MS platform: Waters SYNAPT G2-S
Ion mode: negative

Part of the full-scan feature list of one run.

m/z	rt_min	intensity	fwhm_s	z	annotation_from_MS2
181.072	0.70	1.3e4	24	-
195.051	0.76	4.1e4	20	-
260.874	0.76	8.8e3	17	-
300.039	0.76	3.7e3	12	-
101.025	0.76	3.4e3	12	-
117.019	0.76	2.8e3	12	-
191.020	0.85	1.1e6	17	1
111.009	0.85	5.7e5	13	1
173.009	0.85	6.0e4	13	1
129.019	0.85	5.4e4	17	1
254.981	0.85	1.4e4	17	-
147.030	0.85	9.7e3	17	-
175.025	0.85	4.8e3	13	-
268.996	0.85	4.0e3	17	-
174.041	0.85	2.7e3	17	-
113.024	0.85	2.5e3	13	-
119.035	0.85	2.1e3	17	-
167.021	0.90	1.6e5	13	-	C5H3N4O3-
216.910	0.90	4.3e4	17	-
336.860	0.90	9.9e3	17	-
358.840	0.90	4.6e3	17	-
258.991	0.90	3.6e3	12	-
194.927	0.90	3.5e3	17	-
218.905	0.90	3.2e3	17	-
243.062	0.90	2.7e3	17	-
194.960	0.90	1.9e3	12	-
310.968	0.98	2.3e4	15	1
229.000	0.98	6.4e3	25	-
430.918	0.98	6.3e3	12	-
524.977	0.98	5.7e3	12	-
452.900	0.98	4.5e3	12	-
421.000	0.98	2.4e3	15	-
540.951	0.98	2.2e3	12	-
363.879	0.98	2.1e3	17	-
405.027	1.04	3.6e4	12	1
332.951	1.04	1.4e4	20	1
427.009	1.04	1.2e4	17	-
435.957	1.04	4.2e3	12	-
442.005	1.04	4.1e3	17	-
442.983	1.04	4.0e3	20	-
448.991	1.04	3.9e3	17	-
348.924	1.04	3.3e3	17	-
167.035	1.04	2.1e3	12	-
457.939	1.04	2.0e3	12	-
218.996	1.10	1.0e4	15	-	C7H7O6S-
128.035	1.10	6.5e3	15	-
249.007	1.10	3.3e3	15	-
387.017	1.10	3.3e3	28	-
188.056	1.10	3.1e3	12	-
354.932	1.10	2.3e3	20	-
173.093	1.10	2.2e3	15	-
222.992	1.18	5.2e4	16	-
189.040	1.18	1.3e4	13	-
204.981	1.18	7.8e3	16	1
240.051	1.18	4.7e3	16	-
342.043	1.18	4.4e3	16	-
365.134	1.18	3.9e3	16	1
342.941	1.18	2.6e3	16	-
359.097	1.18	2.1e3	16	-
260.023	1.24	7.6e4	16	-	C9H10NO6S-
282.005	1.24	2.3e4	16	1
263.023	1.24	7.5e3	21	-
117.019	1.24	5.0e3	23	-
190.966	1.24	3.7e3	16	-
157.014	1.24	3.0e3	16	-
297.978	1.24	2.5e3	16	-
418.109	1.24	2.4e3	12	-
192.981	1.32	1.7e4	16	-
147.030	1.32	5.3e3	16	-
232.976	1.32	2.4e3	16	-
258.007	1.38	3.1e4	28	1	C9H8NO6S-
188.986	1.38	1.4e4	16	-	C6H5O5S-
328.045	1.38	6.8e3	12	1
205.035	1.38	4.8e3	16	-
229.119	1.38	2.6e3	23	-
444.024	1.38	2.0e3	15	-
324.072	1.45	1.9e4	15	-
188.002	1.45	1.5e4	12	1	C6H6NO4S-
161.045	1.45	6.0e3	15	-
232.028	1.45	4.7e3	15	-
137.025	1.45	4.6e3	12	-
382.031	1.45	2.1e3	15	-
182.046	1.51	2.7e4	16	-
180.053	1.51	1.8e4	16	-
138.056	1.51	1.6e4	16	-
197.045	1.51	1.4e4	12	-	C9H9O5-
142.051	1.51	1.0e4	16	-
144.067	1.51	7.7e3	16	-
255.005	1.51	2.0e3	33	-
319.066	1.57	2.1e4	15	1
215.103	1.57	1.7e4	15	-
341.048	1.57	3.7e3	15	-
173.093	1.57	2.4e3	20	-
383.118	1.65	3.3e4	12	1
187.108	1.65	5.7e3	20	-
219.077	1.65	3.9e3	25	-
164.071	1.65	3.6e3	16	-
194.048	1.65	3.5e3	16	-
213.088	1.65	3.1e3	13	-
405.100	1.65	2.7e3	23	-
191.055	1.65	2.3e3	25	-
307.048	1.65	2.1e3	25	-
218.996	1.71	4.2e4	21	1
354.081	1.71	9.8e3	20	-
295.984	1.71	7.0e3	21	-
289.056	1.71	2.6e3	29	-
315.071	1.71	2.4e3	37	-
246.043	1.71	2.0e3	21	-
161.986	1.79	6.6e4	17	-
264.054	1.79	2.4e4	17	-
225.088	1.79	1.2e4	17	-
197.045	1.79	1.0e4	17	-
270.109	1.79	7.0e3	17	-
147.066	1.79	3.4e3	17	-
165.041	1.79	3.1e3	25	-
359.055	1.79	3.0e3	25	-
227.997	1.85	8.2e4	17	1	C8H6NO5S-
278.069	1.85	3.7e4	12	-
304.012	1.85	7.6e3	17	-
245.113	1.85	6.8e3	20	-
379.063	1.85	6.1e3	24	-
161.045	1.85	4.6e3	32	-
220.976	1.85	3.7e3	20	-
300.051	1.85	3.5e3	20	-
162.022	1.85	3.5e3	42	-
301.055	1.85	3.4e3	25	-
241.975	1.85	2.6e3	21	-
206.997	1.93	2.3e5	17	-
303.072	1.93	1.2e5	12	-
357.081	1.93	5.3e4	16	1
274.002	1.93	4.4e4	12	-
279.098	1.93	2.6e4	16	-
365.017	1.93	2.2e4	12	-
377.143	1.93	1.1e4	24	-
232.975	1.93	1.1e4	16	-
148.040	1.93	8.9e3	20	-
249.007	1.93	8.6e3	16	-
239.997	1.93	6.6e3	12	-
145.062	1.93	6.1e3	16	-
153.019	1.93	4.0e3	20	-
253.082	1.93	3.9e3	17	-
277.001	1.93	2.3e3	25	-
264.090	1.93	2.2e3	16	-
333.080	1.93	2.0e3	12	-
329.085	1.93	2.0e3	20	-
242.013	1.99	1.1e6	17	-	C9H8NO5S-
324.072	1.99	1.8e5	12	-	C14H14NO8-
246.992	1.99	1.2e5	17	1	C8H7O7S-
204.981	1.99	7.9e4	12	-
162.056	1.99	4.0e4	17	-
233.012	1.99	2.8e4	17	1
125.024	1.99	2.6e4	12	-
167.035	1.99	1.7e4	17	-
147.032	1.99	1.1e4	17	-
193.035	1.99	8.4e3	17	-
227.104	1.99	7.9e3	12	-
123.045	1.99	7.3e3	17	-
160.040	1.99	5.6e3	17	-
246.008	1.99	4.2e3	21	-
153.056	1.99	3.8e3	21	-
282.989	1.99	3.7e3	24	-
389.108	1.99	2.8e3	17	-
356.097	1.99	2.2e3	25	-
393.138	1.99	2.2e3	29	-
277.038	1.99	2.0e3	20	-
375.129	2.05	1.7e5	21	1	C16H23O10-
137.025	2.05	1.4e5	21	-
330.028	2.05	8.2e4	12	-
361.150	2.05	8.0e4	16	1
194.046	2.05	5.9e4	17	-
230.013	2.05	5.6e4	16	-	C8H8NO5S-
230.997	2.05	3.5e4	16	-
150.056	2.05	2.3e4	12	-
258.992	2.05	1.9e4	16	-
247.028	2.05	1.8e4	12	-
151.040	2.05	1.3e4	16	-
363.165	2.05	1.2e4	16	1
347.087	2.05	1.2e4	21	-
415.160	2.05	1.2e4	12	-
267.098	2.05	8.0e3	24	-
399.092	2.05	7.6e3	21	-
417.175	2.05	6.4e3	16	1
397.110	2.05	6.2e3	29	-
291.017	2.05	5.4e3	16	-
292.085	2.05	4.1e3	21	-
145.050	2.05	4.0e3	29	-
379.159	2.05	3.5e3	58	-
415.123	2.05	2.6e3	16	-
187.061	2.05	2.3e3	20	-
429.102	2.05	2.1e3	20	-
188.986	2.13	2.2e6	17	-	C6H5O5S-
109.030	2.13	3.0e5	17	-
303.017	2.13	8.5e4	17	-
121.030	2.13	5.3e4	17	-
305.033	2.13	5.1e4	17	-
300.018	2.13	2.3e4	12	-
144.045	2.13	2.0e4	21	-
181.050	2.13	1.5e4	17	-
285.145	2.13	1.1e4	17	-
137.061	2.13	5.5e3	17	-
